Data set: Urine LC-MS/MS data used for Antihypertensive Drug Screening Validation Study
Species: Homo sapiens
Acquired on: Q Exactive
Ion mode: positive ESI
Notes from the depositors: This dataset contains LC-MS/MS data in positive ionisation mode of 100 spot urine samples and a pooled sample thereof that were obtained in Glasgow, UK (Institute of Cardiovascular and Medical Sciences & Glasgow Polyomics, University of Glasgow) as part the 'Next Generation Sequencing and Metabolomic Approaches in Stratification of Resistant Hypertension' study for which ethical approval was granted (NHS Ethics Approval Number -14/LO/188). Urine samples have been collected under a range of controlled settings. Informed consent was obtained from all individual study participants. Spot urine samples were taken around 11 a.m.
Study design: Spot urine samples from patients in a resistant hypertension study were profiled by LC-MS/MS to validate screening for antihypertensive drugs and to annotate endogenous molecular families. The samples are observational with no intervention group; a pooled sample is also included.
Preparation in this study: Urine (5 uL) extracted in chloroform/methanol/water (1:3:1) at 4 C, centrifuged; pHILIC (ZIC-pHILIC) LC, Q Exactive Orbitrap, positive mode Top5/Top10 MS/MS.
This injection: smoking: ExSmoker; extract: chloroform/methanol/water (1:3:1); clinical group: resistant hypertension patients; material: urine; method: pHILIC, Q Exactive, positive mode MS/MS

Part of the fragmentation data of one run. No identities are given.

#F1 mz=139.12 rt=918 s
- MAJOR (50-100%): 56.9653
- MODERATE (15-50%): 139.1232; 94.9293
- MINOR (0-15%): 111.0909; 98.0961; 97.1075

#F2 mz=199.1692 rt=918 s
- MAJOR (50-100%): 69.0701; 111.1165
- MODERATE (15-50%): 55.0545
- MINOR (0-15%): 53.0024; 83.0852

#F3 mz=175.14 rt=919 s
- MAJOR (50-100%): 70.0651
- MODERATE (15-50%): 116.0700; 60.0811

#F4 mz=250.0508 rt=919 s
- MAJOR (50-100%): 250.0514; 104.1064; 160.9664
- MINOR (0-15%): 60.0810

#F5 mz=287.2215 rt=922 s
- MAJOR (50-100%): 111.1165; 69.0701
- MODERATE (15-50%): 55.0543
- MINOR (0-15%): 199.1688; 53.0027; 57.0149; 243.9119; 118.9194; 145.9901; 69.9761; 71.0493; 55.9001

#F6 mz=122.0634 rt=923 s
- MAJOR (50-100%): 105.0368
- MODERATE (15-50%): 58.0651; 77.0052
- MINOR (0-15%): 62.9900; 99.1074

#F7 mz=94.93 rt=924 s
- MAJOR (50-100%): 94.9294; 53.9978
- MODERATE (15-50%): 54.0343
- MINOR (0-15%): 68.0497; 62.0829

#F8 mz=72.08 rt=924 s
- MAJOR (50-100%): 72.0805
- MODERATE (15-50%): 55.0544; 57.0575
- MINOR (0-15%): 56.0498

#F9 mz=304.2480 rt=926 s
- MAJOR (50-100%): 111.1165; 69.0701
- MINOR (0-15%): 199.1687; 55.0545; 53.0025; 83.0852

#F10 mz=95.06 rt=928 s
- MAJOR (50-100%): 95.0601; 53.9978
- MODERATE (15-50%): 54.0343
- MINOR (0-15%): 68.0497

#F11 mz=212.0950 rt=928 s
- MAJOR (50-100%): 212.0961
- MODERATE (15-50%): 58.0653
- MINOR (0-15%): 123.0110; 72.0807; 90.0915; 168.0680; 59.0496; 88.0755; 53.0023; 70.0650

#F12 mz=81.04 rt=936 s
- MAJOR (50-100%): 54.0340
- MODERATE (15-50%): 53.9977
- MINOR (0-15%): 73.9449; 51.9244

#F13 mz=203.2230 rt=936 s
- MAJOR (50-100%): 112.1120; 129.1379; 84.0803
- MODERATE (15-50%): 203.2234; 70.0650
- MINOR (0-15%): 58.0651; 72.0805; 143.8932; 188.1277

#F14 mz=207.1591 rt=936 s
- MAJOR (50-100%): 89.0596
- MODERATE (15-50%): 57.0701; 101.0965; 151.0960; 55.0547
- MINOR (0-15%): 133.0860; 107.0699; 145.1224; 83.0859; 120.1540; 157.0908

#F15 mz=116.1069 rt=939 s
- MAJOR (50-100%): 116.1067
- MODERATE (15-50%): 58.0653; 59.0732
- MINOR (0-15%): 72.0811; 70.0650

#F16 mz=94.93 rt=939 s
- MAJOR (50-100%): 94.9293; 53.9978
- MODERATE (15-50%): 54.0342
- MINOR (0-15%): 68.0497

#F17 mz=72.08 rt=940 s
- MAJOR (50-100%): 72.0805
- MODERATE (15-50%): 55.0544
- MINOR (0-15%): 57.0575; 56.0498; 67.0972

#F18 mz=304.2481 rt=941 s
- MAJOR (50-100%): 111.1165; 69.0701
- MINOR (0-15%): 199.1685; 55.0545; 53.0025; 83.0851; 71.0492

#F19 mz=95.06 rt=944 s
- MAJOR (50-100%): 53.9978; 95.0601
- MODERATE (15-50%): 54.0343
- MINOR (0-15%): 68.0497; 70.0722

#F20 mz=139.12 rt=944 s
- MAJOR (50-100%): 56.9652
- MODERATE (15-50%): 139.1231; 94.9293
- MINOR (0-15%): 111.0910; 98.0961

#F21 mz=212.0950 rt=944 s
- MAJOR (50-100%): 212.0960
- MINOR (0-15%): 58.0653; 123.0109; 72.0807; 90.0914; 88.0755; 168.0684; 59.0494; 141.0211; 53.0023; 70.0650

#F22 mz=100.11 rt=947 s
- MAJOR (50-100%): 100.1115
- MODERATE (15-50%): 55.0548; 72.0805
- MINOR (0-15%): 83.0859

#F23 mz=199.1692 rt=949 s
- MAJOR (50-100%): 69.0701; 111.1165
- MODERATE (15-50%): 55.0544
- MINOR (0-15%): 53.0024; 179.1295; 83.0859; 158.1550

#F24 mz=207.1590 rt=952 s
- MAJOR (50-100%): 89.0597
- MODERATE (15-50%): 57.0703; 133.0855; 151.0961
- MINOR (0-15%): 55.0543; 101.0965; 107.0605; 155.1243; 143.0295; 107.0700; 83.0852; 80.0159

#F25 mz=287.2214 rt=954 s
- MAJOR (50-100%): 111.1166; 69.0701
- MODERATE (15-50%): 55.0544
- MINOR (0-15%): 53.0024; 54.9260; 86.9865; 102.9982; 96.0819; 59.0374

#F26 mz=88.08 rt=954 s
- MAJOR (50-100%): 70.0650
- MINOR (0-15%): 71.0686; 71.0493; 67.9992; 53.0390

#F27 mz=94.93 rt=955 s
- MAJOR (50-100%): 53.9978; 94.9292
- MODERATE (15-50%): 54.0344
- MINOR (0-15%): 68.0497

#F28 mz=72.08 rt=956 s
- MAJOR (50-100%): 72.0805
- MODERATE (15-50%): 55.0544; 57.0575
- MINOR (0-15%): 56.0498; 61.8908

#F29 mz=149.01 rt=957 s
- MAJOR (50-100%): 125.9976
- MODERATE (15-50%): 62.9291; 73.0644
- MINOR (0-15%): 59.0494; 149.0127

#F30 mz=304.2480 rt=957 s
- MAJOR (50-100%): 111.1165; 69.0701
- MINOR (0-15%): 199.1683; 55.0544; 53.0025; 83.0852

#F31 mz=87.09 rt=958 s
- MAJOR (50-100%): 70.0650
- MODERATE (15-50%): 87.0918
- MINOR (0-15%): 53.0390; 58.0651

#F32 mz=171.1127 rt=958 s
- MAJOR (50-100%): 125.1076; 171.1133
- MODERATE (15-50%): 72.0446; 89.0707
- MINOR (0-15%): 111.0920; 108.0805; 84.0810; 57.0574; 55.0547; 70.0650; 72.0811; 100.1116; 83.0852

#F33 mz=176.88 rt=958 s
- MAJOR (50-100%): 84.0809; 132.0912
- MODERATE (15-50%): 85.0837; 86.0877
- MINOR (0-15%): 93.0505; 141.1610; 70.9431

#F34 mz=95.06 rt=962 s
- MAJOR (50-100%): 53.9978; 95.0603; 54.0342
- MINOR (0-15%): 68.0497

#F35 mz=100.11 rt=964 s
- MAJOR (50-100%): 100.1125
- MODERATE (15-50%): 55.0544; 72.0806; 83.0859
- MINOR (0-15%): 82.0653

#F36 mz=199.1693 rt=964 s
- MAJOR (50-100%): 69.0701; 111.1165
- MINOR (0-15%): 55.0545; 53.0024; 83.0851

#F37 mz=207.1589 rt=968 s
- MAJOR (50-100%): 89.0597
- MODERATE (15-50%): 57.0702; 133.0860; 151.0978
- MINOR (0-15%): 101.0955; 55.0547; 145.1224; 143.0311; 73.0650; 113.9977; 172.1030

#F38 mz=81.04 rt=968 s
- MAJOR (50-100%): 54.0340
- MODERATE (15-50%): 53.9977

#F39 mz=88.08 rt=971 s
- MAJOR (50-100%): 70.0650
- MINOR (0-15%): 71.0686; 53.0389; 71.0600; 71.0492; 53.0023; 85.1209

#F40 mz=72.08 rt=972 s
- MAJOR (50-100%): 72.0811
- MODERATE (15-50%): 55.0548; 57.0574
- MINOR (0-15%): 56.0498; 68.4191; 53.0389

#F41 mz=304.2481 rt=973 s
- MAJOR (50-100%): 111.1164; 69.0699
- MINOR (0-15%): 55.0547; 199.1687; 53.0027; 83.0851; 71.0492

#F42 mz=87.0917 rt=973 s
- MAJOR (50-100%): 70.0650
- MINOR (0-15%): 87.0917; 53.0391; 58.0655

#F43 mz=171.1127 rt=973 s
- MAJOR (50-100%): 125.1077; 171.1133
- MODERATE (15-50%): 72.0445; 111.0918
- MINOR (0-15%): 57.0574; 89.0708; 108.0805; 84.0810; 55.0547; 113.1070; 72.0805; 67.0544; 83.0859; 110.0839; 142.8641

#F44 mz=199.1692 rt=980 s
- MAJOR (50-100%): 69.0700; 111.1164
- MODERATE (15-50%): 55.0544
- MINOR (0-15%): 53.0027

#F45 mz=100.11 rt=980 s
- MAJOR (50-100%): 100.1117
- MODERATE (15-50%): 55.0545; 72.0805
- MINOR (0-15%): 83.0859

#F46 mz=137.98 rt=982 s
- MAJOR (50-100%): 72.0806
- MINOR (0-15%): 96.9570; 121.0484; 97.9572; 81.0759; 103.0378

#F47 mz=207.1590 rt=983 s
- MAJOR (50-100%): 89.0597
- MODERATE (15-50%): 57.0703; 133.0860
- MINOR (0-15%): 151.0961; 101.0956; 107.0700; 55.0544; 59.0494; 115.0052

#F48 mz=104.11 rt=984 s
- MAJOR (50-100%): 104.1074
- MODERATE (15-50%): 60.0810; 58.0651
- MINOR (0-15%): 62.9820

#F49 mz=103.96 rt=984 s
- MAJOR (50-100%): 60.0812; 58.0653
- MINOR (0-15%): 86.0598; 68.9048

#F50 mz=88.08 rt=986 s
- MAJOR (50-100%): 70.0651
- MINOR (0-15%): 71.0686; 71.0493; 53.0390; 60.0806; 53.0023

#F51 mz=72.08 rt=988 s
- MAJOR (50-100%): 72.0805
- MODERATE (15-50%): 55.0544; 57.0575
- MINOR (0-15%): 56.0498; 68.9091; 53.0390

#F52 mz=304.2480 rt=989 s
- MAJOR (50-100%): 111.1165; 69.0701
- MINOR (0-15%): 199.1686; 55.0544; 53.0024; 83.0851

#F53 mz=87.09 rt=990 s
- MAJOR (50-100%): 70.0651
- MINOR (0-15%): 87.0920; 53.0391; 58.0651

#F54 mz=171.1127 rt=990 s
- MAJOR (50-100%): 125.1077; 171.1133
- MODERATE (15-50%): 72.0445
- MINOR (0-15%): 111.0920; 84.0810; 89.0708; 57.0574; 108.0805; 55.0547; 83.0851; 113.1070; 154.0850; 70.0650; 98.0961; 125.1330

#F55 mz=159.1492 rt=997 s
- MAJOR (50-100%): 83.0492; 100.0754
- MODERATE (15-50%): 159.1496; 55.0544; 60.0811
- MINOR (0-15%): 72.0445

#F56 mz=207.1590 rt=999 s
- MAJOR (50-100%): 89.0597
- MODERATE (15-50%): 57.0701; 133.0860; 55.0543
- MINOR (0-15%): 151.0960; 101.0955; 124.0868; 73.0644; 54.9947

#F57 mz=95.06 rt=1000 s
- MAJOR (50-100%): 53.9979; 95.0602; 54.0341
- MINOR (0-15%): 58.0824; 87.9822

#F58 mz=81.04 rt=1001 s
- MAJOR (50-100%): 54.0343
- MODERATE (15-50%): 53.9977

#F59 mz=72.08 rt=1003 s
- MAJOR (50-100%): 72.0805
- MODERATE (15-50%): 55.0544
- MINOR (0-15%): 57.0575; 53.0390; 56.0498

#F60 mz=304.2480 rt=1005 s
- MAJOR (50-100%): 111.1165; 69.0701
- MINOR (0-15%): 55.0544; 199.1685; 53.0025; 83.0852; 71.0492

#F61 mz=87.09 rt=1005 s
- MAJOR (50-100%): 70.0650
- MODERATE (15-50%): 87.0918
- MINOR (0-15%): 53.0390; 58.0656

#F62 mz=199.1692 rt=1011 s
- MAJOR (50-100%): 69.0701; 111.1165
- MODERATE (15-50%): 55.0545
- MINOR (0-15%): 53.0026; 83.0852

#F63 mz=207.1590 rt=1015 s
- MAJOR (50-100%): 89.0598
- MODERATE (15-50%): 57.0701; 133.0860
- MINOR (0-15%): 55.0547; 101.0955; 151.0960; 107.0699; 166.2032
